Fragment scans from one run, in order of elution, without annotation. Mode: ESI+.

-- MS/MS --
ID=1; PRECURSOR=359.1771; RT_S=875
(91.0538,9), (93.0700,100), (94.0743,9),
(95.0496,13), (95.0854,7), (121.0642,20),
(159.0825,9), (187.0769,7), (189.0926,14),
(205.0827,15), (207.1008,33), (217.0852,10),
(217.1156,6), (231.0993,25), (232.1062,7),
(243.0976,6), (245.1154,23), (271.1307,11),
(281.1543,7), (299.1633,16), (327.1614,7),
(359.1824,25)

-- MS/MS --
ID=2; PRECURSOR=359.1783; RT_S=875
(91.0541,6), (93.0698,100), (94.0742,8),
(95.0505,7), (95.0848,6), (121.0638,14),
(159.0806,8), (187.0737,5), (189.0889,11),
(205.0873,10), (207.1022,35), (217.0855,11),
(227.1034,5), (231.1024,16), (232.1090,9),
(243.0988,6), (245.1180,20), (271.1346,9),
(281.1555,5), (299.1641,9), (327.1600,5),
(359.1830,18)

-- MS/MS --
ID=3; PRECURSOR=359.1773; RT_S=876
(91.0540,10), (93.0698,100), (94.0732,6),
(95.0489,13), (121.0651,15), (159.0804,6),
(187.0762,6), (189.0910,11), (205.0871,15),
(207.1027,42), (208.1064,6), (217.0867,10),
(217.1154,6), (231.1011,20), (232.1057,8),
(243.1007,7), (245.1175,20), (271.1326,11),
(281.1527,7), (299.1620,11), (327.1581,7),
(359.1819,14)

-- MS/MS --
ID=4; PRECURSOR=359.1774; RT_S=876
(91.0553,8), (93.0697,100), (94.0744,7),
(95.0482,11), (95.0864,5), (121.0646,13),
(159.0787,8), (171.0818,5), (187.0755,5),
(189.0908,13), (205.0837,14), (207.1011,29),
(208.1036,4), (217.0855,13), (227.1044,4),
(231.1004,17), (232.1146,6), (243.1035,6),
(245.1179,13), (271.1338,10), (281.1540,4),
(299.1630,11)

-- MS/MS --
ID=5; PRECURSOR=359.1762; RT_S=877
(91.0538,10), (93.0698,100), (94.0734,6),
(95.0495,11), (95.0842,6), (121.0641,17),
(159.0800,8), (161.0938,4), (189.0919,9),
(205.0838,14), (207.1005,38), (208.1031,6),
(217.0844,8), (217.1146,7), (231.1020,16),
(232.1030,7), (243.0990,6), (245.1186,13),
(271.1317,12), (281.1570,5), (299.1646,12),
(327.1624,5)

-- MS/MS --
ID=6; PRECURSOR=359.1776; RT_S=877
(77.0387,4), (91.0543,8), (93.0695,100),
(94.0741,10), (95.0485,9), (95.0828,6),
(121.0642,14), (159.0803,6), (187.0731,8),
(189.0909,11), (205.0864,11), (207.1026,36),
(208.1061,4), (217.0870,10), (231.1009,16),
(232.1104,5), (243.1014,6), (245.1180,14),
(246.1236,4), (271.1353,8), (299.1663,11),
(327.1577,5)

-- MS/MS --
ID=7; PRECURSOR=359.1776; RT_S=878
(77.0383,4), (91.0550,7), (93.0697,100),
(94.0736,8), (95.0503,6), (95.0862,4),
(121.0654,13), (159.0793,6), (161.0944,4),
(187.0750,7), (189.0908,10), (205.0844,12),
(207.1002,32), (217.0843,9), (217.1175,4),
(231.0992,14), (232.1051,5), (243.1021,6),
(245.1167,12), (271.1326,10), (281.1550,5),
(299.1618,7)

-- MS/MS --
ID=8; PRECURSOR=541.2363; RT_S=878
(146.0333,6), (163.0403,100), (164.0441,10),
(301.1683,12), (319.1898,6), (450.1838,5),
(481.2400,13), (482.2267,8), (505.2421,6)

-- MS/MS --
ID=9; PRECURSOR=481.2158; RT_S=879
(109.1001,5), (163.0384,100), (164.0419,10),
(181.0496,5), (193.0853,7), (217.0842,5),
(231.1010,7), (301.1789,25), (302.1838,5),
(319.1882,5), (481.2197,10)

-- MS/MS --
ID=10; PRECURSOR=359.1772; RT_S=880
(77.0387,4), (91.0550,9), (93.0698,100),
(94.0738,7), (95.0491,5), (95.0857,4),
(121.0648,13), (159.0797,7), (161.0948,4),
(187.0748,5), (189.0909,11), (205.0856,13),
(207.1010,33), (208.1040,4), (217.0862,9),
(231.1008,14), (232.1064,4), (243.1017,5),
(245.1185,12), (271.1330,9), (281.1523,5),
(299.1628,7)

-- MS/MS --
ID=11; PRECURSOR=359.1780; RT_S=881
(77.0380,4), (91.0548,7), (93.0699,100),
(94.0738,7), (95.0496,5), (95.0856,4),
(121.0644,12), (159.0799,8), (187.0747,6),
(189.0903,8), (205.0854,11), (207.1019,31),
(208.1041,4), (217.0857,9), (217.1145,4),
(231.1013,12), (232.1062,4), (243.1002,5),
(245.1166,12), (271.1340,9), (281.1536,5),
(299.1646,7)

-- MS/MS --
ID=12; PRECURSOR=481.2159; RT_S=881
(109.1014,5), (163.0387,100), (164.0429,8),
(181.0491,5), (193.0864,7), (217.0870,6),
(219.0989,3), (231.1004,7), (283.1663,3),
(301.1792,29), (302.1832,5), (319.1906,5),
(481.2214,10)

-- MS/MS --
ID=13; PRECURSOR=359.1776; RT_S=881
(77.0383,4), (91.0545,9), (93.0699,100),
(94.0728,8), (95.0490,6), (95.0850,4),
(121.0641,14), (159.0796,7), (161.0957,4),
(187.0744,6), (189.0907,11), (205.0862,12),
(207.1012,33), (217.0851,10), (217.1156,5),
(231.1018,12), (232.1072,5), (243.1009,5),
(245.1159,12), (271.1324,10), (281.1531,5),
(299.1635,8)

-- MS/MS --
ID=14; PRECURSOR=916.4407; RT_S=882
(163.0404,12), (164.0597,7), (359.1821,81),
(360.1888,17), (481.2230,41), (482.2272,19),
(541.2427,100), (542.2436,32), (543.2376,9),
(558.2635,32), (559.2784,19), (560.3095,6)

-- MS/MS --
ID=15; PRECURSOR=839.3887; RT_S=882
(163.0356,6), (359.1829,66), (360.1888,15),
(481.2201,100), (482.2232,28), (483.2328,6)

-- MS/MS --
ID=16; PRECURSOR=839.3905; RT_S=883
(163.0401,5), (359.1857,65), (360.1850,26),
(361.1897,4), (481.2202,100), (482.2254,37),
(483.2291,5)

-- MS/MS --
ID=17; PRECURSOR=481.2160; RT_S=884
(109.1011,4), (163.0388,100), (164.0423,8),
(181.0511,6), (193.0863,7), (217.0860,6),
(231.1025,6), (301.1797,27), (302.1860,5),
(319.1883,6), (481.2203,10)

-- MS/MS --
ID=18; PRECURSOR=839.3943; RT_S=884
(359.1843,61), (360.1869,17), (481.2222,100),
(482.2282,27), (483.2232,6)

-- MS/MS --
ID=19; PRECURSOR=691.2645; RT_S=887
(105.0346,6), (287.0920,8), (383.0768,17),
(485.1352,19), (486.1161,6), (487.1201,6),
(488.1164,6), (493.1856,15), (493.2399,10),
(503.1325,10), (505.1372,11), (511.1927,10),
(595.1844,10), (613.2474,16), (614.2280,8),
(615.2856,11), (631.2576,19), (632.2810,15),
(633.3069,9), (657.2338,7), (673.2638,20),
(691.2706,100)

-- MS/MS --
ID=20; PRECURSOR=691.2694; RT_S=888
(105.0332,3), (285.0840,6), (287.0955,4),
(383.0770,8), (485.1208,10), (485.2120,3),
(487.1324,4), (493.1908,7), (503.1332,7),
(504.1345,2), (505.1353,5), (613.2475,9),
(614.2324,4), (631.2581,14), (631.3487,6),
(632.2504,6), (632.2966,6), (633.2646,7),
(673.2694,14), (674.2690,7), (689.2789,2),
(691.2711,100)

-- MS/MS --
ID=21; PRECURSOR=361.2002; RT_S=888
(91.0534,9), (93.0697,100), (94.0723,19),
(95.0485,7), (95.0831,8), (109.1011,17),
(121.0652,12), (159.0821,8), (187.0768,7),
(189.0923,8), (193.0848,17), (205.0852,12),
(207.1015,29), (208.1046,9), (217.0847,17),
(217.1165,11), (231.1007,16), (232.1042,10),
(245.1180,12), (271.1331,9), (299.1614,8),
(300.1666,8)

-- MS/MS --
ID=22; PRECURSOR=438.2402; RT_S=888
(109.1014,15), (153.0630,5), (193.0851,23),
(194.0906,8), (217.1229,4), (233.1231,7),
(245.1163,4), (283.1687,5), (301.1856,10),
(319.2401,5), (361.2028,100), (362.2055,29),
(363.2025,6)

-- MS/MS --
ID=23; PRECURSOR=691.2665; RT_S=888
(285.0737,5), (287.0960,2), (383.0681,2),
(485.1182,8), (486.1285,2), (493.1840,2),
(503.1225,5), (504.1392,2), (505.1043,2),
(505.1493,2), (613.2443,9), (614.2498,3),
(614.3238,2), (615.2534,2), (631.2481,20),
(632.2535,5), (633.2629,2), (673.2628,12),
(673.3773,4), (674.2574,6), (675.2758,2),
(691.2729,100)

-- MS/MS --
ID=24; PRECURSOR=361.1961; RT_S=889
(93.0698,100), (94.0736,14), (95.0838,8),
(109.1022,28), (121.0664,10), (159.0789,6),
(175.0727,7), (189.0887,9), (191.0690,10),
(193.0848,25), (205.0848,16), (207.1035,26),
(208.1003,8), (217.0855,18), (218.0887,6),
(231.1007,19), (232.1075,9), (245.1177,17),
(246.1221,7), (271.1338,10), (299.1592,8),
(301.1761,8)

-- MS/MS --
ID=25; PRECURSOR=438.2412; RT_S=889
(109.1009,16), (177.1409,3), (191.0692,4),
(193.0862,18), (205.0832,3), (217.0942,4),
(218.0896,4), (219.0965,3), (231.1026,9),
(283.1737,6), (301.1786,20), (302.1833,4),
(319.1981,3), (361.1988,100), (362.2042,27),
(363.2033,6)

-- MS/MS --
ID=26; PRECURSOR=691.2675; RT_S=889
(105.0328,2), (285.0765,4), (286.0732,1),
(485.1217,7), (485.2057,2), (486.1295,2),
(486.1946,1), (503.1301,6), (504.1306,2),
(557.1709,1), (587.2576,1), (595.2330,2),
(613.2397,8), (614.2391,3), (614.3282,1),
(631.2533,15), (632.2476,6), (633.2682,1),
(673.2661,14), (674.2614,5), (689.2521,1),
(691.2734,100)

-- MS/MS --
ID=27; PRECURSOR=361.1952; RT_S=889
(67.0540,22), (91.0553,10), (93.0694,100),
(94.0740,21), (95.0508,12), (109.1008,39),
(121.0650,15), (159.0804,10), (175.0741,9),
(187.0702,11), (189.0864,11), (191.0685,16),
(193.0866,45), (205.0858,19), (207.1006,28),
(208.1021,13), (217.0865,27), (218.0917,12),
(231.1015,24), (245.1173,15), (271.1298,9),
(301.1774,16)

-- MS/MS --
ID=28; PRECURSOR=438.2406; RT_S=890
(109.1014,10), (193.0835,14), (217.0829,5),
(231.1031,4), (233.1167,3), (283.1696,4),
(301.1752,18), (319.1859,3), (361.2004,100),
(362.2023,18)

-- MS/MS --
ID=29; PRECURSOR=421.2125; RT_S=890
(67.0544,5), (109.1019,29), (175.0906,5),
(189.0901,6), (191.0711,8), (193.0842,36),
(199.1136,5), (205.0783,8), (217.0902,11),
(227.1048,9), (229.1149,5), (231.0988,13),
(243.1569,5), (245.1245,10), (255.1752,5),
(301.1809,17), (320.1963,7), (343.1753,7),
(355.1887,7), (361.1990,100), (362.1974,20),
(394.1184,6)

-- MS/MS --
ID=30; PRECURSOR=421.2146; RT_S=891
(67.0540,10), (95.0837,6), (109.1000,21),
(110.1093,6), (159.0710,7), (191.0649,12),
(193.0867,44), (194.0905,10), (195.0844,5),
(213.0854,5), (215.1125,9), (217.0910,14),
(229.1186,5), (231.1016,18), (245.1183,5),
(283.1666,9), (301.1762,30), (302.1838,10),
(361.2019,100), (362.2027,21), (363.2068,5),
(381.1658,6)

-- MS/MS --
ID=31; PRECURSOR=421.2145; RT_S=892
(81.0639,6), (109.0970,24), (193.0880,37),
(203.0609,6), (205.0827,12), (211.1008,7),
(217.0853,15), (219.0993,11), (227.1028,6),
(227.1731,7), (231.1004,17), (232.1048,5),
(243.1568,5), (245.1096,7), (245.1496,8),
(283.1711,11), (301.1788,26), (302.1825,9),
(319.1802,9), (361.2041,100), (362.1964,25),
(363.2014,7)

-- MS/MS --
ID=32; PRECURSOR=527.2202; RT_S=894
(139.0368,5), (163.0382,100), (164.0387,5),
(328.1668,4), (329.1729,16), (330.1839,5),
(421.0173,5), (489.2034,6), (507.2137,6),
(508.2003,10), (509.2105,48), (509.5262,4),
(510.2200,26), (510.3048,8), (511.2393,6)

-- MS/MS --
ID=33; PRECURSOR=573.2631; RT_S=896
(123.0445,13), (163.0417,11), (165.0535,10),
(166.0584,9), (203.0740,8), (209.0412,10),
(221.0764,16), (221.1433,6), (222.0908,8),
(287.1962,10), (313.1791,100), (314.1752,22),
(331.1885,36), (331.2477,13), (373.1971,16),
(374.2162,6), (385.1315,7), (391.2079,11),
(477.2267,7), (478.2147,8), (495.2368,51),
(496.2438,18)

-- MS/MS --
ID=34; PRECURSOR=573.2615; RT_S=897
(123.0451,7), (163.0399,7), (165.0560,12),
(203.0706,17), (205.0746,5), (207.0636,5),
(209.0495,8), (219.0567,5), (221.0808,29),
(257.1171,9), (275.1316,7), (313.1788,100),
(314.1804,24), (331.1906,45), (332.1971,8),
(373.1981,14), (374.1997,6), (391.2120,13),
(477.2183,10), (495.2366,38), (496.2466,11),
(497.2409,5)

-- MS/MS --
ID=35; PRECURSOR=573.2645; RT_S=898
(123.0461,5), (163.0409,8), (165.0567,14),
(203.0693,9), (207.0683,6), (209.0437,8),
(221.0785,22), (257.1128,10), (313.1776,100),
(314.1797,20), (315.1861,4), (331.1898,38),
(332.1938,17), (349.1921,4), (373.2011,10),
(391.2155,5), (451.2422,7), (477.2229,5),
(477.2849,4), (495.2342,46), (496.2387,13),
(497.2342,6)

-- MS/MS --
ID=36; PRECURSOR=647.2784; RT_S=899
(285.0816,11), (286.1106,4), (286.1538,4),
(444.1097,4), (455.8198,4), (459.1408,32),
(459.2204,6), (462.1125,7), (569.2537,5),
(587.2613,58), (588.2595,21), (589.2784,6),
(645.2912,6), (647.2863,100)

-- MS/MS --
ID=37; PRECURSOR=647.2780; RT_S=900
(285.0746,4), (459.1402,22), (459.3576,1),
(460.1506,7), (460.2150,2), (461.1271,2),
(569.2439,3), (570.2708,2), (570.3585,2),
(571.2449,2), (587.2606,39), (588.2653,19),
(588.4008,2), (589.2682,3), (629.2662,1),
(645.2731,2), (647.2831,100)

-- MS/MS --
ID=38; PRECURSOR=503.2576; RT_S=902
(65.0354,10), (67.0521,8), (95.0498,100),
(96.0552,7), (113.0602,17), (203.0741,10),
(221.0823,18), (231.1062,9), (257.1141,12),
(257.1491,6), (287.2491,6), (297.1163,8),
(313.1803,36), (314.1722,7), (331.1827,10),
(373.1920,13), (384.1944,6), (391.1947,8),
(425.2387,15), (426.2233,10), (445.4793,7),
(485.2411,7)

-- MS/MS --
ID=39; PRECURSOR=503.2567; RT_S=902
(67.0549,10), (95.0485,100), (95.0838,6),
(96.0514,5), (113.0601,5), (203.0660,10),
(221.0835,11), (222.1098,5), (243.1217,4),
(257.1115,5), (285.1762,4), (313.1774,37),
(314.1833,6), (315.1193,7), (331.1921,15),
(332.1965,3), (373.2045,7), (374.2005,3),
(391.2175,5), (425.2388,20), (425.3473,3),
(426.2356,7)

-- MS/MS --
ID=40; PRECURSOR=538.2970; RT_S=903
(95.0492,100), (96.0602,9), (163.0375,8),
(203.0681,8), (221.0844,20), (231.1451,6),
(257.1267,6), (297.1244,7), (313.1832,42),
(314.1847,11), (315.1213,10), (329.1483,7),
(331.1877,38), (373.2021,25), (374.2207,9),
(391.2047,7), (408.1392,7), (425.2320,99),
(426.2354,24), (443.2452,6), (485.2498,48),
(486.2555,32)

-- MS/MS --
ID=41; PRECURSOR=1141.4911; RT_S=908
(163.0385,13), (391.2110,5), (493.2144,3),
(553.2379,10), (554.2429,3), (571.2503,100),
(572.2571,29), (573.2605,6)

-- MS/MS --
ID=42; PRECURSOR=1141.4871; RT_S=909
(163.0379,20), (331.1882,4), (391.2105,3),
(553.2440,12), (554.2408,4), (571.2529,100),
(572.2598,27), (573.2628,6)

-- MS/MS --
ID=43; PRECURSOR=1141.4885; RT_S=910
(163.0386,17), (391.2115,4), (553.2410,11),
(554.2393,5), (571.2515,100), (572.2567,33),
(573.2578,6)

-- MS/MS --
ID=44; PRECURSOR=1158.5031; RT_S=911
(152.0976,3), (163.0340,4), (237.0819,3),
(527.2022,4), (553.2438,6), (554.2217,5),
(571.2534,100), (572.2499,30), (573.2616,5),
(587.2538,4), (587.4128,3), (588.2720,33),
(588.4156,5), (589.2815,15), (590.2819,4)

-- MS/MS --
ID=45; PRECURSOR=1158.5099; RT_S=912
(163.0356,6), (509.2282,3), (523.9893,3),
(553.2372,3), (554.3047,5), (569.2288,3),
(570.2834,3), (571.2507,100), (572.2515,42),
(573.2539,15), (573.3332,4), (587.2675,5),
(588.2825,39), (589.2759,17), (590.2859,6),
(590.8426,3)

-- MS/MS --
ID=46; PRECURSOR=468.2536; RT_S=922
(175.1119,7), (193.0865,7), (203.0691,6),
(221.0833,49), (223.1054,6), (229.0809,6),
(231.0943,10), (232.1575,6), (235.0974,7),
(261.1198,6), (289.1578,6), (313.1805,47),
(314.1887,14), (319.1929,12), (320.1911,6),
(331.1959,28), (373.2011,100), (374.2054,12),
(375.2274,6), (391.2071,14), (433.2253,25),
(451.2839,8)

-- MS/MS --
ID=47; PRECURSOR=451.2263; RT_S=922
(203.0717,15), (207.0643,17), (221.0803,82),
(229.0897,12), (231.0966,8), (243.1062,7),
(247.0956,13), (257.1158,23), (257.1568,12),
(271.1656,7), (285.1818,8), (295.1672,7),
(313.1811,93), (314.1880,21), (331.1909,43),
(332.1897,13), (373.2007,100), (374.2009,24),
(374.2594,13), (391.2124,31), (433.2188,12),
(434.2252,8)

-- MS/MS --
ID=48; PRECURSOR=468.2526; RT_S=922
(203.0746,8), (205.0727,4), (207.0635,6),
(221.0833,45), (222.0802,9), (231.0985,7),
(247.1021,5), (257.1234,9), (275.1242,5),
(313.1751,51), (314.1860,14), (331.1936,36),
(332.1877,11), (373.2010,100), (374.2009,32),
(375.2037,10), (375.2490,4), (391.2069,19),
(392.2227,8), (433.2197,39), (434.2298,10),
(451.2341,7)

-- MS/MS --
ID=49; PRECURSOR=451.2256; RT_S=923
(201.0560,6), (203.0724,21), (205.0851,7),
(207.0670,13), (221.0815,65), (222.0840,7),
(229.0926,5), (233.0790,7), (247.0985,5),
(257.1161,17), (271.1658,6), (287.2060,5),
(295.1754,5), (313.1794,86), (314.1830,17),
(331.1937,43), (332.2014,7), (373.2009,100),
(374.2058,19), (375.2068,5), (391.2146,14),
(433.2196,12)

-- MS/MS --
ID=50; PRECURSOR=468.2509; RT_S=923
(203.0664,8), (207.0657,6), (221.0798,50),
(222.0838,3), (231.1011,4), (247.0988,5),
(257.1182,9), (275.1311,4), (287.1987,3),
(295.1645,3), (313.1791,59), (314.1892,8),
(331.1899,35), (332.1961,9), (373.2013,100),
(374.2026,27), (390.2032,3), (391.2109,28),
(392.2158,6), (433.2240,37), (434.2268,9),
(451.2349,7)

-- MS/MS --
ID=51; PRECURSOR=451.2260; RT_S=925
(203.0705,20), (205.0829,5), (207.0670,10),
(219.0645,5), (221.0809,71), (222.0856,7),
(229.0853,6), (231.0995,5), (243.1329,5),
(247.0968,7), (257.1182,17), (275.1255,5),
(287.1987,5), (295.1652,6), (313.1797,76),
(314.1826,17), (331.1904,42), (332.1932,9),
(373.2000,100), (374.2063,21), (391.2104,16),
(433.2225,9)

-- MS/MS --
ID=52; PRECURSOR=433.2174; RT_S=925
(69.0705,16), (109.1016,32), (115.0740,17),
(193.0851,47), (203.0706,100), (205.0842,25),
(217.0833,21), (217.1133,17), (221.0806,87),
(229.0884,30), (229.1217,18), (231.0999,27),
(243.1323,18), (245.1193,24), (257.1160,52),
(271.1317,20), (301.1780,55), (302.1865,20),
(313.1786,81), (314.1758,18), (319.1878,20),
(331.1898,40)

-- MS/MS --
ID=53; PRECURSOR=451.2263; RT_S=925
(203.0710,21), (205.0860,6), (207.0658,11),
(217.0847,4), (219.0649,5), (221.0805,70),
(222.0845,8), (229.0875,5), (243.1069,5),
(247.0959,8), (257.1165,18), (271.1686,5),
(275.1264,4), (295.1685,4), (313.1791,83),
(314.1822,16), (331.1906,40), (332.1956,6),
(373.2000,100), (374.2030,25), (391.2121,16),
(433.2192,11)

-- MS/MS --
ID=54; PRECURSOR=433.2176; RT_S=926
(67.0536,13), (69.0701,16), (109.1016,39),
(115.0735,19), (193.0863,43), (203.0696,92),
(205.0820,19), (215.0719,12), (217.0878,21),
(221.0801,89), (222.0864,13), (229.0835,18),
(231.1016,18), (245.1159,16), (257.1198,26),
(301.1817,51), (302.1804,18), (313.1793,100),
(314.1851,22), (319.1922,22), (331.1942,21),
(373.2078,13)

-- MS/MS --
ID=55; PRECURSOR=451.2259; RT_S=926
(203.0700,21), (205.0854,5), (207.0658,11),
(219.0666,6), (221.0808,68), (222.0849,9),
(229.0848,4), (233.0832,4), (243.1058,4),
(247.0973,8), (257.1178,14), (271.1647,5),
(285.1846,5), (295.1703,5), (313.1796,82),
(314.1830,15), (331.1892,40), (332.1925,8),
(373.2009,100), (374.2043,22), (391.2111,16),
(433.2206,9)

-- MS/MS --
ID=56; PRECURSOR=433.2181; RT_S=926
(67.0518,14), (97.0647,17), (109.0994,40),
(115.0737,25), (193.0837,47), (203.0705,99),
(205.0846,36), (217.0861,24), (221.0781,100),
(229.0867,17), (231.1016,27), (243.1179,14),
(245.1165,19), (257.1161,50), (301.1801,59),
(302.1851,15), (313.1791,86), (314.1811,18),
(319.1865,31), (331.1878,35), (373.1944,20),
(391.2084,15)

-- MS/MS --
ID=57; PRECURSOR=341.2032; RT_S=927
(183.0759,8), (197.0943,9), (211.1135,18),
(213.1188,3), (225.1281,17), (226.1333,6),
(239.1435,46), (240.1493,7), (253.1601,4),
(281.1899,100), (282.1910,23)

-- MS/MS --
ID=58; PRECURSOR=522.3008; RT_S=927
(95.0509,13), (104.1066,37), (113.0588,19),
(184.0747,66), (185.0718,11), (205.0873,29),
(227.1435,19), (255.1806,16), (297.1840,100),
(298.1873,30), (315.1978,30), (317.1307,12),
(357.2036,76), (358.2116,21), (375.2194,46),
(376.2321,12), (427.2354,21), (428.2503,20),
(487.2661,68), (488.2746,27), (505.2938,23),
(520.3391,16)

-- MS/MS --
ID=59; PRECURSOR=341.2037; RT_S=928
(183.0784,5), (183.1123,4), (197.0962,5),
(211.1110,16), (212.1133,4), (213.1276,3),
(225.1286,21), (226.1305,6), (239.1431,51),
(240.1467,13), (253.1614,6), (281.1884,100),
(282.1918,24)

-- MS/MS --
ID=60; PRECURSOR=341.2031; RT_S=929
(183.0815,6), (197.0992,7), (211.1149,13),
(212.1158,3), (213.1259,3), (225.1304,16),
(226.1498,3), (239.1434,42), (240.1488,10),
(253.1651,4), (281.1888,100), (282.1948,16)

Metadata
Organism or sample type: Eremophila scaberula
Acquired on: micrOTOF-Q II
Study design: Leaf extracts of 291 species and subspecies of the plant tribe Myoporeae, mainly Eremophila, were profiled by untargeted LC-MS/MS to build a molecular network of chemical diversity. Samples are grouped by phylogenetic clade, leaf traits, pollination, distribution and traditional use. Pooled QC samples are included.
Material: leaf extract
Setting: southwestern temperate
Phylogenetic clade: h14
Data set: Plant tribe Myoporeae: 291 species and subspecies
